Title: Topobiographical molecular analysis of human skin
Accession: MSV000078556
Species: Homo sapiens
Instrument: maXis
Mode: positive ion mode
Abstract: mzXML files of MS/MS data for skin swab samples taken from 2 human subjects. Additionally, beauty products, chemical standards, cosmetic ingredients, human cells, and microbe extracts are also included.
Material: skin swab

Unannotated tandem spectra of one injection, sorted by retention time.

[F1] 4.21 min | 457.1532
n|ProductMz|Abund
1|124.982|63
2|129.017|68
3|149.091|58
4|150.984|60
5|157.103|60
6|159.032|100
7|167.000|60
8|201.142|65
9|257.033|75
10|258.066|65
11|261.109|97
12|264.080|82
13|309.221|58
14|395.247|60

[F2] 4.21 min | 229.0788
n|ProductMz|Abund
1|105.036|48
2|123.078|74
3|129.022|70
4|152.073|44
5|161.047|44
6|166.095|44
7|183.079|54
8|185.010|52
9|193.061|44
10|199.083|44
11|202.065|100
12|209.151|49
13|221.028|64
14|227.161|66

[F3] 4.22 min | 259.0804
n|ProductMz|Abund
1|95.085|69
2|135.090|69
3|139.072|93
4|149.060|83
5|149.128|69
6|151.057|100
7|159.108|83
8|160.055|83
9|164.079|76
10|195.084|79
11|207.038|90
12|210.096|69
13|220.100|76
14|220.209|93

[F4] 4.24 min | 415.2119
n|ProductMz|Abund
1|125.094|38
2|171.101|38
3|189.110|55
4|206.087|13
5|209.115|13
6|223.107|16
7|227.126|100
8|228.129|38
9|261.106|23
10|277.147|14
11|332.179|14
12|379.252|18
13|397.222|37
14|398.219|29

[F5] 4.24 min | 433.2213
n|ProductMz|Abund
1|107.084|4
2|171.101|9
3|189.111|7
4|227.126|46
5|228.129|4
6|241.142|3
7|245.136|100
8|246.139|11
9|247.141|8
10|295.190|3
11|397.220|23
12|398.222|4
13|415.229|59
14|416.233|10

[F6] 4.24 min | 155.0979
n|ProductMz|Abund
1|93.071|3
2|95.046|9
3|95.085|5
4|97.028|4
5|97.989|3
6|99.045|2
7|107.082|7
8|109.061|4
9|109.100|100
10|110.103|14
11|113.056|4
12|119.082|5
13|137.094|29
14|138.098|4

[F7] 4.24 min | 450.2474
n|ProductMz|Abund
1|145.010|8
2|163.077|8
3|179.031|9
4|227.124|78
5|243.165|8
6|245.136|100
7|246.140|17
8|397.218|40
9|398.225|13
10|415.230|44
11|416.237|20
12|417.232|12
13|433.257|11
14|448.234|11

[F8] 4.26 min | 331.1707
n|ProductMz|Abund
1|105.031|29
2|118.921|8
3|149.058|100
4|149.088|8
5|150.059|15
6|159.115|7
7|177.086|16
8|181.117|8
9|217.081|8
10|226.214|23
11|231.124|7
12|253.086|8
13|277.169|9
14|288.111|7

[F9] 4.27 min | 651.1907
n|ProductMz|Abund
1|97.067|8
2|202.071|9
3|223.136|8
4|243.134|10
5|311.179|7
6|337.102|100
7|338.108|26
8|419.502|8
9|427.221|7
10|431.881|7
11|460.242|7
12|486.931|8
13|522.256|7
14|649.357|10

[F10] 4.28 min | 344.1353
n|ProductMz|Abund
1|103.050|7
2|105.032|50
3|123.047|7
4|157.085|7
5|162.099|6
6|163.074|100
7|164.078|22
8|174.067|7
9|265.073|7
10|285.119|7
11|289.170|6
12|291.064|6
13|324.659|8
14|329.246|6

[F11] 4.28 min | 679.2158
n|ProductMz|Abund
1|245.072|6
2|337.104|47
3|338.106|22
4|349.196|7
5|365.133|100
6|365.198|7
7|366.138|11
8|366.199|8
9|368.139|10
10|437.277|7
11|441.169|7
12|471.188|15
13|475.760|8
14|587.479|7

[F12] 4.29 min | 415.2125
n|ProductMz|Abund
1|97.100|8
2|107.085|9
3|125.095|32
4|171.099|71
5|189.111|49
6|227.126|100
7|228.127|27
8|235.130|11
9|363.238|9
10|381.243|6
11|397.222|27
12|398.229|23
13|399.237|7
14|401.212|7

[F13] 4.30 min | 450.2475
n|ProductMz|Abund
1|97.100|4
2|107.083|4
3|125.094|8
4|171.100|4
5|209.049|5
6|227.124|58
7|228.130|6
8|245.135|37
9|246.139|6
10|397.218|25
11|415.230|100
12|416.237|23
13|417.241|6
14|433.244|5

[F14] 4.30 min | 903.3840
n|ProductMz|Abund
1|131.083|8
2|171.101|10
3|227.057|22
4|245.068|18
5|246.076|8
6|263.075|17
7|269.092|7
8|283.081|24
9|301.094|32
10|319.103|12
11|471.188|100
12|472.194|24
13|477.206|12
14|660.412|8

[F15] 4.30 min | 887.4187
n|ProductMz|Abund
1|205.112|8
2|217.154|9
3|259.137|8
4|267.117|10
5|285.107|8
6|301.092|9
7|365.706|8
8|382.175|8
9|455.223|100
10|456.224|35
11|457.205|12
12|467.260|8
13|471.192|11
14|513.164|8

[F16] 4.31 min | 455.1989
n|ProductMz|Abund
1|175.107|73
2|179.087|79
3|187.120|79
4|223.080|73
5|261.099|94
6|262.110|100
7|265.144|76
8|271.160|73
9|288.094|88
10|295.023|85
11|348.114|79
12|375.107|79
13|449.152|76
14|453.258|88

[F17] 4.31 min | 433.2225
n|ProductMz|Abund
1|97.099|10
2|215.126|15
3|227.126|78
4|228.133|14
5|241.140|15
6|245.136|56
7|287.184|17
8|291.122|16
9|397.218|30
10|398.219|27
11|415.230|100
12|416.233|35
13|417.238|12
14|433.222|16

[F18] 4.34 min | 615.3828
n|ProductMz|Abund
1|183.068|17
2|201.079|37
3|219.088|53
4|220.093|15
5|237.099|62
6|327.179|24
7|337.099|20
8|345.194|19
9|363.201|100
10|364.206|25
11|381.212|28
12|471.296|19
13|489.305|66
14|490.310|14

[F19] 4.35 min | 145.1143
n|ProductMz|Abund
1|98.954|13
2|99.079|13
3|103.074|100
4|104.006|23
5|109.098|28
6|115.072|23
7|115.112|13
8|117.090|71
9|118.089|23
10|119.083|15
11|125.095|19
12|130.006|13
13|133.006|14
14|143.110|13

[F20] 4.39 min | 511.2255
n|ProductMz|Abund
1|197.010|66
2|231.049|71
3|236.970|68
4|283.150|66
5|295.146|61
6|343.181|100
7|343.264|66
8|345.188|71
9|385.184|61
10|388.168|61
11|479.340|73
12|498.351|71
13|509.275|76
14|509.320|71

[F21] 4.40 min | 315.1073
n|ProductMz|Abund
1|105.032|51
2|106.033|8
3|113.097|7
4|119.088|5
5|125.093|5
6|149.057|100
7|150.060|17
8|150.949|6
9|177.091|11
10|192.113|5
11|231.176|6
12|245.144|6
13|296.048|6
14|313.158|15

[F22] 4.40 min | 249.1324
n|ProductMz|Abund
1|105.036|13
2|107.071|12
3|111.042|14
4|128.981|14
5|142.980|13
6|143.011|13
7|150.098|15
8|173.027|14
9|191.143|15
10|202.059|13
11|226.942|13
12|231.149|13
13|237.087|14
14|247.128|100

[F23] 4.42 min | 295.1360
n|ProductMz|Abund
1|109.100|95
2|111.040|67
3|123.040|62
4|135.073|62
5|165.127|67
6|175.118|62
7|179.145|67
8|201.131|67
9|223.127|64
10|239.967|64
11|261.171|100
12|275.265|87
13|293.174|100
14|293.207|72

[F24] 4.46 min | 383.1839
n|ProductMz|Abund
1|132.995|51
2|149.055|49
3|197.113|49
4|201.162|53
5|267.171|47
6|286.965|51
7|288.104|65
8|322.235|51
9|349.234|47
10|367.141|57
11|375.693|49
12|381.097|59
13|381.217|78
14|381.254|100

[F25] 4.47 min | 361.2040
n|ProductMz|Abund
1|105.032|34
2|133.121|4
3|143.104|9
4|155.105|7
5|163.073|100
6|169.090|4
7|180.056|4
8|209.132|4
9|230.119|4
10|264.125|4
11|269.203|4
12|306.170|4
13|314.224|4
14|328.216|4

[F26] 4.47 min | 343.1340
n|ProductMz|Abund
1|95.044|6
2|105.032|55
3|106.036|9
4|143.110|7
5|163.072|100
6|163.156|6
7|164.077|15
8|204.185|6
9|213.145|7
10|286.103|6
11|293.208|7
12|303.130|7
13|309.204|9
14|315.134|6

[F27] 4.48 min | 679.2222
n|ProductMz|Abund
1|121.099|5
2|223.077|5
3|261.111|7
4|281.148|5
5|283.068|5
6|337.103|53
7|338.106|9
8|348.262|6
9|363.170|7
10|365.133|100
11|366.134|24
12|406.079|5
13|441.211|5
14|665.375|6

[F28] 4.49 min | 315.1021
n|ProductMz|Abund
1|105.031|49
2|106.036|8
3|123.038|7
4|125.053|6
5|132.977|6
6|141.089|9
7|149.058|100
8|150.062|11
9|177.090|9
10|219.086|7
11|227.089|6
12|297.158|7
13|308.125|6
14|313.160|14

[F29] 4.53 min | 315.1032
n|ProductMz|Abund
1|105.032|43
2|106.034|11
3|146.847|7
4|149.057|100
5|150.061|17
6|177.089|10
7|178.096|7
8|179.097|7
9|201.091|8
10|209.043|8
11|220.956|7
12|244.202|7
13|290.136|8
14|296.223|9

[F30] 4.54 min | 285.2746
n|ProductMz|Abund
1|96.088|2
2|111.078|2
3|143.094|2
4|151.114|3
5|157.093|3
6|165.125|3
7|185.153|2
8|199.134|2
9|209.115|2
10|223.071|3
11|224.067|3
12|240.229|100
13|241.233|25
14|242.226|4

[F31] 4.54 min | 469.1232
n|ProductMz|Abund
1|127.112|36
2|187.144|38
3|197.080|39
4|233.069|48
5|240.004|38
6|261.112|100
7|271.203|38
8|285.119|34
9|300.105|38
10|311.178|38
11|341.160|36
12|345.079|39
13|387.194|36
14|467.265|88

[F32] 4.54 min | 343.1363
n|ProductMz|Abund
1|105.032|13
2|106.041|2
3|149.054|2
4|163.073|36
5|164.076|4
6|240.229|100
7|241.232|13
8|242.235|4
9|257.104|3
10|322.132|2

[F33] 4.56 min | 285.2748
n|ProductMz|Abund
1|97.061|7
2|106.083|12
3|113.061|13
4|113.130|7
5|151.011|7
6|155.106|8
7|169.160|9
8|200.125|7
9|209.066|8
10|225.098|7
11|225.202|8
12|240.230|100
13|246.091|7
14|283.149|11

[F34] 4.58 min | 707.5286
n|ProductMz|Abund
1|131.090|10
2|182.103|9
3|206.044|10
4|209.095|8
5|221.116|8
6|226.134|9
7|231.158|8
8|264.154|9
9|353.711|9
10|365.133|100
11|366.134|27
12|393.215|8
13|408.322|8
14|705.368|12

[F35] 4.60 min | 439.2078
n|ProductMz|Abund
1|105.066|80
2|137.093|77
3|181.085|77
4|223.089|77
5|263.044|90
6|265.105|87
7|285.149|83
8|316.147|100
9|318.151|73
10|340.694|77
11|348.121|87
12|363.121|73
13|397.075|77
14|400.259|87

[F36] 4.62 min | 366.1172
n|ProductMz|Abund
1|99.972|54
2|111.080|57
3|123.076|52
4|129.091|100
5|135.079|54
6|138.831|52
7|179.148|63
8|187.152|70
9|194.088|57
10|248.944|52
11|251.043|83
12|265.115|54
13|279.902|54
14|364.218|57

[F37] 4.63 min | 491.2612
n|ProductMz|Abund
1|101.058|8
2|111.042|11
3|129.053|3
4|201.110|20
5|202.113|3
6|273.168|100
7|274.171|13
8|275.172|2
9|291.180|2
10|401.215|71
11|402.218|17
12|403.221|3
13|473.273|37
14|474.275|10

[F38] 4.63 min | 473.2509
n|ProductMz|Abund
1|101.058|14
2|111.042|37
3|129.054|11
4|183.099|6
5|201.110|54
6|202.113|9
7|227.126|5
8|245.134|4
9|255.156|18
10|273.168|21
11|283.152|5
12|401.216|100
13|402.218|20
14|403.222|4

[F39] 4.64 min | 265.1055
n|ProductMz|Abund
1|111.042|14
2|129.018|12
3|139.004|14
4|147.032|13
5|166.999|42
6|174.072|13
7|185.009|28
8|203.021|31
9|221.035|19
10|222.033|14
11|229.089|100
12|230.089|17
13|231.087|14
14|257.068|54

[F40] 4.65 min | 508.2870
n|ProductMz|Abund
1|101.058|9
2|111.042|21
3|129.053|7
4|201.109|15
5|265.118|13
6|273.168|100
7|274.171|13
8|291.177|4
9|401.215|76
10|402.218|18
11|403.218|4
12|473.272|84
13|474.275|19
14|491.283|10

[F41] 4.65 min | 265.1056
n|ProductMz|Abund
1|111.043|65
2|121.064|27
3|129.022|27
4|141.024|31
5|147.028|99
6|177.041|36
7|185.009|100
8|202.066|27
9|203.020|66
10|207.053|28
11|229.088|94
12|249.145|36
13|257.069|79
14|258.074|31

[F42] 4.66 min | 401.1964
n|ProductMz|Abund
1|101.055|55
2|105.032|32
3|105.066|32
4|111.048|35
5|124.126|29
6|130.998|29
7|187.024|29
8|201.110|100
9|227.129|60
10|258.178|32
11|265.116|82
12|273.102|33
13|383.239|31
14|399.234|73

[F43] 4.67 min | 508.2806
n|ProductMz|Abund
1|111.042|25
2|129.050|9
3|183.099|8
4|201.110|30
5|265.118|7
6|273.167|100
7|274.170|18
8|275.074|6
9|291.179|18
10|401.213|80
11|402.219|28
12|473.272|87
13|474.276|22
14|491.283|16

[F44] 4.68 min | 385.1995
n|ProductMz|Abund
1|125.058|38
2|149.061|35
3|165.087|48
4|177.090|41
5|229.152|39
6|251.198|41
7|279.139|38
8|288.097|61
9|308.212|35
10|318.996|41
11|329.958|35
12|333.154|43
13|368.132|52
14|383.201|100

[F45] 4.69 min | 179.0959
n|ProductMz|Abund
1|97.988|16
2|105.032|33
3|105.066|16
4|123.042|100
5|124.043|24
6|128.064|15
7|128.934|15
8|129.017|17
9|155.066|17
10|161.095|60
11|162.099|15
12|163.134|35
13|174.986|15
14|177.085|29

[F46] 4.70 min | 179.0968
n|ProductMz|Abund
1|103.053|11
2|105.031|33
3|105.069|12
4|107.073|7
5|115.052|25
6|117.067|6
7|118.076|14
8|123.042|91
9|124.046|8
10|149.021|9
11|157.027|14
12|161.094|100
13|162.097|10
14|177.088|21

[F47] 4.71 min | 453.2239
n|ProductMz|Abund
1|93.072|30
2|105.032|49
3|151.113|30
4|178.999|31
5|214.101|31
6|227.123|36
7|235.061|30
8|305.138|36
9|428.129|35
10|429.134|57
11|431.174|54
12|432.185|51
13|451.225|43
14|451.270|100

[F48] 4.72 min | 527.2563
n|ProductMz|Abund
1|137.096|47
2|178.999|55
3|253.146|58
4|261.109|64
5|269.105|51
6|292.161|47
7|312.216|51
8|342.222|47
9|493.348|100
10|509.281|49
11|514.339|49
12|524.339|47
13|525.298|58
14|525.364|45

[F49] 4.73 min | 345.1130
n|ProductMz|Abund
1|105.031|48
2|106.032|16
3|163.073|100
4|164.075|10
5|209.111|11
6|233.090|7
7|240.233|21
8|241.108|7
9|241.236|11
10|249.119|8
11|291.682|7
12|307.193|7
13|309.207|9
14|343.211|9

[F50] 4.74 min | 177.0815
n|ProductMz|Abund
1|105.032|100
2|106.034|11
3|107.037|3
4|123.012|2
5|123.042|37
6|124.045|5
7|125.000|2
8|147.035|3

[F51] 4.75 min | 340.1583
n|ProductMz|Abund
1|105.032|18
2|163.073|3
3|177.089|100
4|178.094|11
5|195.099|4
6|201.110|19
7|338.105|2

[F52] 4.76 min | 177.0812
n|ProductMz|Abund
1|96.961|6
2|105.032|100
3|106.037|11
4|123.042|29
5|130.022|6
6|133.096|6
7|135.944|5
8|147.115|5
9|148.033|6
10|158.014|6
11|159.003|5
12|175.118|6

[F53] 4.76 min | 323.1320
n|ProductMz|Abund
1|105.031|27
2|105.072|2
3|106.035|6
4|107.086|2
5|153.087|2
6|177.089|100
7|178.092|16
8|179.093|3
9|189.094|2
10|201.110|9
11|202.112|3
12|305.208|3
13|321.106|4
14|321.166|4

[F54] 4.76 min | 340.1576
n|ProductMz|Abund
1|105.032|20
2|106.038|3
3|163.072|16
4|177.090|100
5|177.123|3
6|178.092|14
7|195.101|3
8|201.110|11
9|203.118|2
10|207.100|3
11|338.106|20

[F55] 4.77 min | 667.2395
n|ProductMz|Abund
1|135.078|9
2|177.089|12
3|211.069|9
4|217.087|10
5|225.131|9
6|227.122|9
7|245.029|9
8|256.084|10
9|293.216|11
10|322.210|11
11|345.128|100
12|346.131|23
13|365.132|11
14|665.335|15

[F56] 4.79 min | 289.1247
n|ProductMz|Abund
1|101.061|71
2|106.085|77
3|115.956|71
4|120.994|68
5|155.109|68
6|197.010|64
7|201.109|100
8|209.092|64
9|209.149|68
10|231.993|64
11|237.090|84
12|259.131|71
13|287.164|64
14|287.282|84

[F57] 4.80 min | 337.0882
n|ProductMz|Abund
1|109.098|12
2|125.098|13
3|202.190|13
4|209.103|14
5|258.102|16
6|276.084|14
7|289.151|13
8|299.214|13
9|310.107|13
10|332.059|13
11|334.159|14
12|334.233|15
13|335.180|24
14|335.216|100

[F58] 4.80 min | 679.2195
n|ProductMz|Abund
1|137.059|6
2|197.009|5
3|268.958|6
4|277.125|5
5|335.223|23
6|336.219|6
7|337.102|75
8|338.107|17
9|339.109|7
10|365.133|100
11|366.134|29
12|619.327|5
13|662.294|6
14|677.468|6

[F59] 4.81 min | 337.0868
n|ProductMz|Abund
1|105.072|4
2|121.064|5
3|139.011|4
4|177.094|4
5|177.981|4
6|179.097|4
7|233.078|4
8|237.117|4
9|238.101|4
10|296.063|4
11|317.265|4
12|319.185|7
13|321.197|6
14|335.217|100

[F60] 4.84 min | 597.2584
n|ProductMz|Abund
1|123.080|96
2|135.122|81
3|183.127|89
4|211.025|81
5|239.127|85
6|252.081|93
7|292.124|89
8|295.190|100
9|349.194|85
10|493.079|85
11|577.542|93
12|578.049|96
13|579.334|89
14|580.585|93
